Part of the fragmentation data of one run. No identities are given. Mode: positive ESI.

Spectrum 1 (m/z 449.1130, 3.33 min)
       m/e  intensity
  405.2469        307
  393.2477        280
  343.0775        141
  343.0659        167
  325.0797         47
  325.0610         83
  307.0638         91
  307.0515         59
  306.0871        979
  297.0804        320
  295.0746         71
  281.0706         65
  245.0768        138
  245.0676        463
  236.0615        361
  227.0626         81
  227.0525         67
  221.0318        427
  221.0134         92
  208.0485         64
  184.0463        138
  175.0459        288
  163.0320         85
  160.9921         72
  153.0393         54
  132.0252         84
  106.0368         85
  105.0341       1000

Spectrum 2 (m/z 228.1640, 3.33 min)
       m/e  intensity
  183.1165         31
  183.1030         61
  183.0814         51
  171.0896         41
  159.0959         33
  154.0707         25
  146.0951         30
  136.1142         33
  134.0977         38
  130.0928         32
  128.0332         50
  123.0893         38
  123.0784         52
  122.0983         27
  121.0922         83
  119.0836         27
  113.1169         83
  112.1173        486
  112.1111       1000
  107.0463         31
  101.0169         31
  100.0397         27
   99.0769         53
   83.0899        181
   83.0829         90
   81.0705         46
   70.0658         38
   55.0545         86

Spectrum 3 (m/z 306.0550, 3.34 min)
       m/e  intensity
  260.1635        141
  235.0391         72
  225.1043         73
  224.1384        100
  224.1068        102
  224.0924        354
  221.0344        564
  221.0159        101
  218.1502         68
  207.0750         92
  206.0937        103
  206.0815         71
  203.0241        175
  185.0151         61
  179.0866         81
  173.0142        112
  161.0084        214
  160.9925        380
  160.0807        121
  158.9960        110
  155.0032        105
  134.0984         99
  112.1132         78
  106.0408         76
  105.0404        216
  105.0343       1000
   98.9755        387
   77.0374        146

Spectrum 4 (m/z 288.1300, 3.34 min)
       m/e  intensity
  271.1501        107
  270.1829        107
  270.1576         97
  270.1424         87
  225.0912       1000
  216.1125         85
  210.0614         73
  206.0992         71
  198.0981         85
  197.0997        306
  186.1288         97
  182.0742         82
  179.0866        194
  176.1157         90
  159.1067        125
  154.0720         73
  153.0724         90
  148.0919         77
  141.0505        108
  136.1163         81
  135.0985        102
  123.0814        176
  121.1103         90
  109.0737         85
  107.0515         73
  106.0371         80
  105.0326         70
   91.0553         94

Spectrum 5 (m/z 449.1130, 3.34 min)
       m/e  intensity
  405.2652         53
  405.2482        180
  393.2626         51
  393.2462        166
  385.1070         55
  344.0771         54
  343.0706        285
  325.0646        127
  307.0845         64
  306.0855       1000
  297.0796        307
  295.0730         88
  281.0526         60
  245.0665        397
  236.0629        412
  235.0262        117
  227.0561        121
  222.0349         55
  221.0333        510
  221.0118         56
  184.0490        119
  175.0446        149
  166.0395         88
  163.0314         87
  147.0316         53
  132.0265         46
  106.0369         89
  105.0339        904

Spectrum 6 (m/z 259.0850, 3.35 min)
       m/e  intensity
  242.1781         34
  241.1430         34
  214.1391         76
  201.1181         68
  187.0984        123
  187.0896         36
  186.1372         59
  178.0872        249
  178.0454         70
  176.0795         34
  160.0932         41
  158.0963         34
  155.1066        221
  148.0848         41
  144.0813         41
  138.1396         45
  136.9396         34
  136.0472         40
  135.0437         55
  134.0988         39
  125.0669         43
  114.0920       1000
  112.1095         43
  107.0482         78
  104.1077         43
  101.0624         38
   83.0867         64
   69.0768         57

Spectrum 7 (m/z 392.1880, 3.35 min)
       m/e  intensity
  376.2402        404
  375.2442        496
  375.2006       1000
  375.1714        658
  347.1620        451
  331.1765        806
  321.1524        342
  300.8210        516
  271.1712        432
  270.1564        458
  262.1370        368
  261.1699        329
  260.1273        616
  253.0818        348
  246.0891        342
  230.0201        413
  220.0956        387
  208.1187        400
  193.1333        426
  147.0747        348
  145.0632        787
  138.0607        368
  135.0807        417
  124.0641        780
  118.0864        374
  116.0741        510
  112.1187        492
  111.0482        626

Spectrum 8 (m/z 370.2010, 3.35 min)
       m/e  intensity
  370.1966        209
  352.2162        133
  289.1832        160
  259.1801        104
  255.1819        125
  235.0325        110
  227.1862        126
  226.1547        126
  226.1438        120
  208.1680        112
  208.1372        134
  205.0754         99
  175.0574        182
  166.1249        120
  160.9908        105
  160.1115         98
  156.0662        113
  153.0976        110
  153.0767        118
  146.0990        106
  144.0667        114
  137.0963        209
  128.1120        129
  114.1000        271
  114.0908       1000
  112.1143        552
  112.1073        213
  105.0418        114

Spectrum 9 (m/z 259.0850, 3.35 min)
       m/e  intensity
  245.1495         40
  228.1603         48
  214.1479        112
  214.1378         50
  201.1239         49
  201.1083         40
  200.1484         42
  196.0779         45
  187.1081         99
  187.0882         67
  178.0860        310
  178.0475         43
  177.1010         69
  174.1285         42
  162.0976         49
  159.0576         41
  155.1079        275
  136.0481         50
  135.0458         59
  133.0539         56
  132.9741         43
  132.0830        106
  114.0916       1000
  112.1189         80
  112.1110         96
  107.0508         40
   96.0833        102
   80.0522         43

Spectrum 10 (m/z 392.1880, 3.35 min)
       m/e  intensity
  375.1924        643
  375.1776        344
  374.1931        453
  357.1608        339
  346.2079        612
  332.2184        313
  293.1131        535
  273.1404        324
  271.0732        313
  264.1629        329
  247.1123        496
  234.1097        372
  223.1398        425
  222.0990        415
  213.0932        637
  212.1233        304
  180.1138        374
  179.0851        379
  162.0820       1000
  136.0745        351
  130.0470        344
  120.0880        597
  112.1142        526
   97.0651        521
   97.0373        384
   97.0306        432
   86.0606        349
   70.0641        379

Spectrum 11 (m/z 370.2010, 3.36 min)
       m/e  intensity
  353.2263        183
  352.2139        309
  352.1376        126
  309.1949        158
  284.1353        128
  269.1857        163
  252.1616        185
  243.1706        165
  240.1225        223
  226.1577        140
  226.1445        572
  215.1491        144
  214.1421        147
  210.1490        141
  208.1820        165
  186.1613        272
  180.0777        158
  177.1355        156
  177.0641        125
  166.0961        125
  160.9972        125
  140.0728        183
  137.0973        156
  128.0717        169
  126.0989        187
  123.0904        137
  114.0928       1000
  112.1121        836

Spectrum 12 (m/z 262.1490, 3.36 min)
       m/e  intensity
  220.1762        537
  199.1595        246
  184.1198        227
  181.1006        475
  181.0556        209
  180.1037        569
  174.1224        215
  164.1141        255
  164.1049        438
  164.0851        380
  163.0990        207
  163.0882        229
  161.1194        280
  158.0928        384
  152.0769        599
  152.0458        222
  150.0958        278
  147.1034        232
  146.0974        264
  144.0811        404
  138.1050        453
  136.0806        208
  136.0749        206
  134.0984        252
  131.0737        300
  123.0793       1000
  121.0818        662
  121.0739        290

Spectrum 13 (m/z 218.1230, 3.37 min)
       m/e  intensity
  202.1112        150
  201.0429        120
  200.1458        201
  174.1280        189
  172.1107        138
  161.1307        123
  161.1114        205
  160.1121        500
  160.1046        240
  159.1053        177
  158.0980        174
  148.1186        133
  146.0950        128
  145.1082        114
  145.1022        306
  145.0904        152
  145.0756        179
  144.0571        347
  134.1005        195
  128.0614        162
  124.9035        103
  124.0869        105
  122.0964        598
  121.0888       1000
  120.0847        109
  120.0762        235
  105.0736        110
   92.0709        114

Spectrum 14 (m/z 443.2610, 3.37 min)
       m/e  intensity
  443.2596        283
  425.2429        114
  408.2945        104
  382.1620         97
  333.1872        112
  316.2293        110
  299.1978       1000
  281.1917         96
  265.1178        201
  248.1462        106
  244.2157        130
  228.1598        145
  224.1296        153
  213.0968        122
  193.1290        106
  192.0638        209
  164.1111        101
  157.1336        115
  155.1114        198
  146.0608        296
  144.0632        107
  140.0928        136
  126.0650        115
  125.0603         99
  118.0605        141
  116.0672        102
  114.0914        334
   81.0351        107

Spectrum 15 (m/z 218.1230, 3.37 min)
       m/e  intensity
  200.1385        256
  185.1202        206
  176.1571        203
  176.1444        399
  176.1054        172
  174.1301       1000
  174.1016        244
  172.1136        495
  160.1198        191
  160.1106        893
  159.0820        285
  154.0768        223
  147.1047        168
  146.0974        275
  144.0802        244
  143.1210        285
  136.0385        158
  134.1088        220
  131.0915        357
  128.0514        213
  122.0931        406
  121.0947        691
  121.0851        949
  120.0842        594
  118.0783        189
  105.0691        186
   91.0551        183
   77.0400        206

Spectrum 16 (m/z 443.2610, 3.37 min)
       m/e  intensity
  443.2625        654
  426.2578        144
  425.1529        180
  408.1406        187
  363.1497        143
  363.0620        168
  332.2347        222
  299.1961       1000
  298.1327        264
  296.1555        159
  284.2255        168
  242.1331        159
  227.1788        147
  224.1314        189
  220.0403        145
  192.0754        307
  192.0685        186
  186.1140        236
  182.0842        147
  154.1329        166
  152.0759        238
  146.0645        435
  128.0703        156
  127.0423        143
  114.0923        516
  112.1139        182
  110.0587        156
   81.0364        255

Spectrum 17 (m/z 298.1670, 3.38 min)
       m/e  intensity
  281.1534        444
  280.1908        181
  280.1731        181
  238.1630        126
  238.1253        134
  226.1322        146
  224.1362        132
  218.1602        153
  217.0975        149
  198.1202        188
  198.1085        165
  169.0882        183
  164.0912        177
  162.1292        181
  162.0944        151
  151.0730        195
  133.0988        130
  133.0796        171
  128.0736        177
  125.0538        157
  124.0859        210
  123.0813        167
  122.0938        248
  112.1164        612
  112.1101       1000
  109.0708        183
  105.0369        275
   81.0452        155

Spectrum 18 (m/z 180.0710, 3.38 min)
       m/e  intensity
  153.0697        227
  153.0570         82
  152.0664        631
  152.0582        214
  150.0986        165
  146.0582        126
  139.0477         71
  136.1012        106
  136.0778        134
  135.0930        401
  135.0817        553
  122.0919         80
  122.0871         78
  121.0728         87
  120.0909        113
  120.0589         75
  119.0754         74
  117.0729         70
  117.0613         80
  115.0587         77
  109.0861        104
  107.0496       1000
   98.0975         72
   95.0528        171
   91.0553        132
   81.0741         70
   77.0400        190
   58.0643         68

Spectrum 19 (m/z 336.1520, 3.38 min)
       m/e  intensity
  319.1724        233
  318.2039        291
  307.2321        200
  290.1719        216
  277.1210        273
  277.1078        419
  258.1875        226
  254.1384        260
  237.1311        162
  221.1333        158
  220.1384        224
  191.1159        161
  189.0926        266
  187.0740        166
  183.0729        214
  183.0644       1000
  161.1038        253
  161.0954        344
  160.0809        183
  159.0845        387
  135.1205        182
  130.0487        224
  129.0595        358
  128.0812        276
  122.1002        234
  112.1135        301
   96.0629        195
   83.0524        208

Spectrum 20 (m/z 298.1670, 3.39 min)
       m/e  intensity
  298.1640        126
  284.1327         78
  281.1891         83
  280.2078        101
  254.2022         81
  236.1656         79
  226.1228         84
  225.1620         81
  224.1416         96
  217.0993        114
  198.1267        147
  193.1287         90
  178.1362        141
  174.0964        111
  170.1183        101
  165.1445         90
  162.0915         83
  150.0955        107
  142.0931         94
  139.0441        100
  138.0635        107
  137.0798        167
  123.0810         94
  112.1128       1000
  106.0639        101
   96.0818        121
   95.0904        114
   73.0416         78

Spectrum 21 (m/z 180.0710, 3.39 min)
       m/e  intensity
  153.0804        150
  152.0646        140
  152.0570        104
  147.0665         97
  146.0657        106
  137.0888        209
  137.0808        183
  135.0991        228
  135.0888        332
  135.0783        522
  134.0996        135
  127.0550         70
  122.1133         70
  122.0846        250
  118.0672        174
  115.0555        189
  108.0849         97
  108.0552        164
  107.0849         96
  107.0519       1000
  105.0744         76
   98.9771        101
   98.9647         93
   95.0570        129
   91.0529        120
   79.0494        125
   77.0400        182
   58.0686         95

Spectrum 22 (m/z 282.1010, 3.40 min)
       m/e  intensity
  265.1540        527
  264.1887        488
  264.1764        472
  247.1349        460
  237.1174       1000
  223.1587        401
  192.1777        416
  192.1676        390
  182.1189        881
  179.0858        512
  165.0968        545
  165.0882        577
  160.0861        743
  155.0912        821
  153.1083        396
  153.0660        467
  147.0921        453
  141.0694        925
  138.0614        510
  136.0829        440
  136.0749        435
  123.0818        729
  118.0723        403
  112.1194        501
  112.1110        882
  112.0759        480
  105.0639        573
   72.0473        389

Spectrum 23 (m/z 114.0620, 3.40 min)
       m/e  intensity
   97.0629         38
   96.0741         36
   89.0411       1000
   89.0359        442
   88.0297         36
   87.0255         34
   87.0206         38
   84.0841         40
   83.9941         36
   80.0473         42
   79.0555         46
   75.0248         34
   74.0159         78
   73.0105         42
   71.0744         34
   69.0700        111
   68.0507         34
   65.0362         36
   63.0253         34

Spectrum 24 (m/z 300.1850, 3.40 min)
       m/e  intensity
  300.1823        115
  282.1895         64
  282.1324         87
  256.1421         66
  256.1237         76
  184.0655         66
  182.1234        134
  179.1052         77
  172.0732         79
  154.0863         82
  153.0578         72
  145.0798         77
  139.0794         61
  137.0993         98
  135.0468         84
  121.1050         78
  117.0647         65
  115.0614         99
  114.0924        149
  113.1158         73
  112.1119       1000
  109.0756        111
  109.0668         79
  104.1059         87
   97.0672         71
   93.0727        111
   81.0735        101
   79.0566         70

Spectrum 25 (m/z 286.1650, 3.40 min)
       m/e  intensity
  270.1396         50
  268.1327         59
  239.1076         58
  228.1344         68
  223.1114         50
  186.0950         77
  185.1347         59
  163.1094         57
  161.1114         77
  154.0379         91
  144.0701         68
  129.0910         63
  124.0757         47
  123.0828         59
  121.0653         67
  119.0850         52
  116.0711         82
  114.0894         92
  112.1131       1000
  111.0838         59
  111.0752         57
  109.0665         58
  107.0508         78
  103.0552         61
   99.0525         54
   93.0578         50
   82.0688         53
   79.0530         63

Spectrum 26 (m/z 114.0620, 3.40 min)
       m/e  intensity
   89.0385       1000
   85.0102         98
   79.0529        166
   77.0395        139
   74.0056         68
   69.0683         64
   65.0419         68
   63.0226         64

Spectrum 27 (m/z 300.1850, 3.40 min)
       m/e  intensity
  283.1428         86
  272.1300        130
  256.1348         88
  254.2053         97
  242.1106        104
  228.1416        143
  227.1162        187
  220.1395        122
  214.1216        105
  213.0110        103
  172.0699         83
  171.0869         94
  165.0982         83
  154.1224        125
  150.1020         91
  149.0953        175
  143.0773        133
  137.0995        125
  135.0877        109
  131.0675        103
  127.0486         83
  123.0797        109
  121.0996        136
  119.0662        130
  114.0891        156
  112.1127       1000
  112.0439         86
  100.1148         92

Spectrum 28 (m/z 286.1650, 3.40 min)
       m/e  intensity
  268.1440         68
  268.1275         70
  258.1507         79
  252.1088        125
  229.1398        113
  210.1360         65
  204.0986         85
  201.0871         66
  181.1463         60
  174.1021         78
  170.0947         86
  166.0833         92
  145.1061         69
  143.0863        168
  132.0642        116
  128.0671        162
  123.1146         62
  123.0804         83
  122.0601         74
  119.0871         67
  115.0778        112
  112.1118       1000
  109.0675         65
  107.0518         96
   96.0831         99
   95.0885         80
   91.0499         74
   85.0493         75

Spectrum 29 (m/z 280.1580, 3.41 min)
       m/e  intensity
  280.1598         26
  262.1459         74
  223.0948         31
  202.0485         38
  199.1153         33
  199.1045         32
  198.1180         33
  198.1084         25
  191.1654        197
  190.1595       1000
  181.1019         30
  152.1055         23
  148.1097         22
  135.0822         24
  127.0715         21
  120.0515         21
  110.0925         22
  109.0740         27
  108.0808        123
  106.0667         29
   95.0859         22

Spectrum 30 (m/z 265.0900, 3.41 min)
       m/e  intensity
  248.1672         87
  248.1502         81
  247.1198        116
  221.1185        148
  203.1154        161
  203.1072        145
  192.1847        218
  192.1738        913
  184.1410        110
  184.1324        171
  183.0827         81
  163.0741        515
  160.0750         84
  159.1223         84
  159.1096         78
  152.1444        512
  147.0966         94
  138.0917        234
  136.0737         85
  125.0671         84
  121.1007        238
  115.0745        105
  110.0982       1000
  109.0782        119
  107.0869        106
   94.0681         99
   82.0697         76
   70.0681        119

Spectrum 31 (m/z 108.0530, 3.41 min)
       m/e  intensity
  106.0670       1000
   93.0647        920
   93.0575        980
   92.0558        111
   92.0478        799
   90.0398         62
   89.0403        132
   81.0575         65
   80.0579         55
   80.0482        117
   79.0633         65
   79.0542        428
   78.0434        246
   78.0354        112
   77.0502        440
   77.0388        166
   67.0532         86
   67.0438        157
   66.0430         74
   65.0365        738
   50.0144        132

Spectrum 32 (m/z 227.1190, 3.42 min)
       m/e  intensity
  212.1015        239
  209.1649         95
  184.1035        153
  182.0657         88
  181.0807        409
  181.0716        257
  178.0812         97
  168.0794        116
  167.1183        193
  154.0703        175
  153.0666         95
  150.1190         94
  145.0966         95
  136.0376        134
  128.0834        107
  128.0330         85
  121.0894         99
  114.0915        158
  111.0554        101
  107.0855        215
  105.0741         85
   97.0486        172
   97.0401       1000
   96.0868         88
   93.0515         88
   82.0716        104
   79.0534        102
   77.0389        141

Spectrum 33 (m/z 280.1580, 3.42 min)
       m/e  intensity
  263.2208         31
  262.1571         27
  262.1420         36
  245.1671         42
  234.1525         39
  223.1075         29
  222.1963         31
  202.0502        177
  201.0421         29
  199.1086         73
  198.1177         59
  192.1763         38
  192.1024         27
  191.1750         83
  191.1638        211
  190.1596       1000
  181.1111         45
  180.0998         44
  169.0879         37
  154.0644         27
  152.1057         30
  148.0788         26
  138.0893         26
  135.0888         42
  121.0653         32
  112.1100         40
  109.0890         28
  108.0823        145

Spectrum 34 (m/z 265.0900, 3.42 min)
       m/e  intensity
  248.1641         69
  247.1119        291
  221.1186        224
  207.1026         96
  204.1091         97
  203.1034        362
  192.1748        866
  184.1363        416
  166.1255         76
  164.0742         85
  163.0741        970
  152.1433        936
  152.0597         84
  149.0899         74
  138.0900         98
  136.0760        116
  132.0842         86
  127.0817        165
  123.0864         72
  122.0967         84
  120.0777         90
  112.1152         88
  110.0973       1000
  110.0631         77
  109.0713         79
  106.0747         70
   91.0582         74
   79.0551        128

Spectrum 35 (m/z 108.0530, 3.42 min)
       m/e  intensity
  106.0710        220
  106.0666        475
   94.1301         34
   94.0597         37
   94.0448         54
   94.0388         34
   93.0670        114
   93.0584        870
   92.0495       1000
   81.0626         73
   80.0469         56
   79.0555        245
   78.0401        116
   77.0379        152
   67.0508         34
   67.0446        120
   67.0385         34
   66.0516        113
   66.0449        129
   65.0405        189
   65.0363         54

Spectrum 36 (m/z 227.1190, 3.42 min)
       m/e  intensity
  212.1043        386
  209.1638        206
  182.0757        141
  181.0869        342
  181.0764       1000
  179.0644        207
  168.1407        286
  168.1331        298
  166.0850        157
  154.0669        414
  152.0708        238
  144.9322        169
  144.0840        246
  134.1007        217
  130.0739        150
  129.0702        147
  114.0902        267
  112.1154        395
  105.0736        166
  100.0791        174
  100.0362        210
   98.0498        129
   97.0492        210
   97.0407        966
   93.0731        458
   86.0639        647
   83.0875        154
   67.0586        147

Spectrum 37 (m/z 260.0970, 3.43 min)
       m/e  intensity
  242.1520         29
  214.1340         22
  188.1454         20
  179.0918         22
  178.0878        194
  178.0451         22
  162.0911         48
  160.0870         26
  145.0934         28
  144.0893         33
  136.0755        102
  134.0976         26
  121.0887         24
  120.0803         43
  120.0539         36
  119.0493       1000
  107.0499        346
   91.0539        196

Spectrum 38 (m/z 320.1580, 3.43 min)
       m/e  intensity
  303.1597         87
  302.1770        120
  302.1651         62
  284.1739         61
  260.1658         64
  246.0899         62
  239.1059        126
  238.1439        161
  238.1070       1000
  220.1358         90
  220.0955         66
  207.0793         95
  200.0704        305
  194.1290         86
  175.0873        103
  174.0902        121
  151.0696         87
  149.1114        120
  148.0788         63
  146.0599         60
  138.0868         59
  134.0642         74
  121.0863         92
  121.0490         97
  118.0651         60
  114.0961         66
  112.1140         72
  100.1224         70

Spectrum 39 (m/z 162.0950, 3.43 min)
       m/e  intensity
  162.0939         49
  148.1100         30
  147.1044        230
  147.0766         35
  147.0695         71
  146.0978       1000
  146.0579         72
  134.0958        194
  133.0929         40
  132.0860        129
  131.0730         41
  130.0757         34
  121.0880        268
  120.0833         73
  119.0784         34
  118.0655         56
  117.0576         81
  115.0587         45
  107.0731         47
  107.0460         50
  105.0671         37
   93.0719         27
   92.0611         30
   91.0545        100
   79.0593         35
   79.0532         52
   77.0443         76
   77.0392         56

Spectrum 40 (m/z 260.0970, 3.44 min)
       m/e  intensity
  245.1458         26
  214.1283         33
  198.1275         20
  179.0884         25
  178.0978         24
  178.0860        165
  162.0920         28
  156.0313         21
  154.1284         33
  136.0753         92
  122.9833         30
  121.0860         28
  120.0813         29
  120.0529         99
  119.0490       1000
  107.0597         55
  107.0498        319
   91.0553        202

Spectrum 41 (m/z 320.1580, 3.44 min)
       m/e  intensity
  303.1712         88
  303.1325         95
  302.1715        118
  300.8965         59
  239.1502         79
  239.1227        117
  239.1094        178
  238.1466        128
  238.1099       1000
  222.1190         91
  221.1329        105
  220.1001        195
  203.1651         59
  192.1808         72
  192.0987         97
  188.0711         55
  176.1063         55
  174.0956         57
  160.1115         59
  156.0799         70
  154.1360         78
  146.0998         59
  138.0930         91
  124.0841         61
  121.0851         64
  113.0589         62
  110.0949         64
  109.1028         52

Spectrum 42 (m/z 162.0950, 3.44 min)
       m/e  intensity
  162.0912         53
  147.1034        212
  147.0675         82
  146.0976       1000
  146.0582        118
  144.0785         32
  134.0975         86
  132.0884         33
  132.0813         70
  131.0784         45
  131.0701         34
  129.0674         31
  122.0940         29
  121.0891        228
  120.0796        143
  118.0612         53
  116.0602         26
  116.0527         48
  115.0673         24
  107.0583         47
  107.0502         32
  106.0675         66
  105.0674         51
   91.0589         68
   91.0532         46
   79.0591         49
   77.0424         58
   77.0355         38

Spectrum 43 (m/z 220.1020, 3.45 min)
       m/e  intensity
  179.1279        103
  178.1247        952
  163.0948         56
  162.0919       1000
  161.0837         45
  160.1122        180
  159.1104         39
  158.0961         57
  150.0896         37
  148.0743         95
  146.1009         47
  145.0915        105
  145.0832         48
  139.0894         55
  136.1113        113
  136.0833         80
  136.0720         40
  135.1102         49
  135.1011         82
  134.0975        232
  122.0571         45
  121.0898        109
  108.0868         58
  108.0779         43
  106.0653         42
   94.0636         83
   91.0523         48
   77.0406         37

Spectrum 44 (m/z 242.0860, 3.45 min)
       m/e  intensity
  227.1380         66
  227.1236        139
  226.1833         71
  225.0851         65
  198.1366        106
  196.0818         71
  185.1256         73
  184.1332        107
  181.0685         73
  153.1308         96
  138.0957         79
  135.1221         73
  123.0803         63
  122.0914        136
  120.0779         72
  119.0476        530
  114.0976         91
  114.0899         85
  113.1105         65
  112.1120       1000
  108.0852         69
  107.0498        193
  104.1166         64
   91.0561        199
   91.0492         76
   86.0632         65
   84.0482        183
   70.0631         69

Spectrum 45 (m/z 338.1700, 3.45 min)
       m/e  intensity
  321.2208        202
  320.1811        163
  258.1251        152
  256.1350        234
  238.1219        225
  238.1105        168
  235.1135        193
  222.1189        343
  219.1162        207
  210.1210        211
  207.1140        184
  207.0664        713
  196.0993        318
  189.1396        238
  180.1052        182
  172.1133        205
  162.0571        162
  153.1031        182
  149.0249       1000
  148.0734        195
  145.0780        157
  145.0510        170
  139.0546        200
  128.0835        197
  123.0805        192
  115.1028        284
  112.1119        872
   91.0560        216

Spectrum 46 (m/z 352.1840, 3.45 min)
       m/e  intensity
  352.1874        513
  335.2029        153
  334.2203        172
  317.1735        186
  306.2105        178
  298.1929        161
  293.1913        151
  293.1780        161
  280.1662        238
  248.1349        155
  247.1776        186
  222.1594        161
  195.0979        152
  190.0919        173
  181.0841        198
  180.1063        155
  178.1651        190
  166.0918        244
  159.1162        240
  152.1053        267
  149.0336        232
  138.0908        250
  135.0844        337
  126.0948        164
  112.1123       1000
  110.0620        155
  105.0357        344
  100.1141        179

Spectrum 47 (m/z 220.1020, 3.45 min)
       m/e  intensity
  179.1222         71
  178.1222       1000
  163.1081         49
  163.0941         67
  162.1305        116
  162.0907        834
  160.1133        223
  148.0777         67
  139.0928        140
  138.0974        101
  137.1186         41
  137.0817         63
  136.1133        226
  136.0747        130
  135.1064        299
  135.0996         77
  134.1051         47
  134.0963        244
  123.1018         67
  122.0583         66
  121.0949         75
  120.0797         47
  119.0859         68
  108.0818         86
  107.0726         73
  106.0652         55
   91.0592         49
   82.0667         55

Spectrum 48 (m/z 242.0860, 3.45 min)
       m/e  intensity
  242.0836         83
  227.1286         70
  214.1238         74
  207.0441         59
  203.1271         67
  200.1039         53
  199.0762         54
  185.1125         95
  184.1109         87
  154.0733         53
  145.0341        109
  144.0783         66
  140.1057         59
  123.0801         76
  122.0981        100
  119.0853         72
  119.0487        490
  114.0897         72
  112.1132       1000
  107.0718         66
  107.0509        469
   95.0904         74
   93.0707         56
   91.0562        394
   86.0983        111
   83.0883         53
   83.0810         59
   79.0554         99

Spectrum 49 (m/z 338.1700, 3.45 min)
       m/e  intensity
  321.2036        115
  320.2277        140
  302.2154        133
  279.1229        133
  278.1760        242
  276.1949        210
  264.1707        129
  257.1098        171
  256.1217        164
  238.1101        132
  222.0752        113
  221.1363        123
  211.1320        189
  207.0670        395
  192.0829        113
  189.1449        304
  189.1340        172
  180.1068        316
  176.1140        158
  161.0702        178
  149.0301        321
  149.0219       1000
  135.0846        119
  123.0784        127
  112.1145        113
  112.1097        342
  104.1149        228
  103.0706        192

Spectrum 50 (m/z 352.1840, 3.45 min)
       m/e  intensity
  352.1799        860
  335.1927        396
  307.2176        400
  292.1677        365
  266.1918        342
  265.1632        365
  263.1745        346
  235.1416        400
  225.0210        450
  224.1000        522
  208.0914        490
  195.1013        387
  180.0785        360
  177.0834        365
  164.1095        378
  159.0877        639
  150.0954        463
  149.0235        427
  147.0864        387
  142.1165        477
  126.1357        432
  116.0643        463
  114.1001        445
  112.1201        646
  112.1115       1000
  109.0660        339
  105.0364        549
   97.0634        351

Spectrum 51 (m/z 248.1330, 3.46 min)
       m/e  intensity
  231.0629         61
  230.1590         58
  203.1688         78
  202.1608        521
  187.1425         95
  174.1325         88
  174.1242         72
  173.1243        140
  172.1139        135
  167.1144         61
  167.0838        289
  166.0871       1000
  160.1149         89
  160.0741         57
  151.1228        182
  151.0629        112
  150.0932        665
  146.0936        107
  134.0983        124
  122.0969         98
  121.0948         83
  121.0872        140
  121.0759         61
  120.0835        105
  108.0805         59
  107.0752         76
  106.0705         59
   69.0464        180

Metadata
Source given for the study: cover crops
Study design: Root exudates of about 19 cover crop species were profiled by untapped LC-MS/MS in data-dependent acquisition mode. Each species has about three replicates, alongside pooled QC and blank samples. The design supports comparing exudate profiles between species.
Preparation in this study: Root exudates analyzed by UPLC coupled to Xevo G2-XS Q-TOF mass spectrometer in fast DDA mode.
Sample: material: root exudate
Project: CoverCrop RootExudates LCMS/MS DDA
Keywords: cover crops
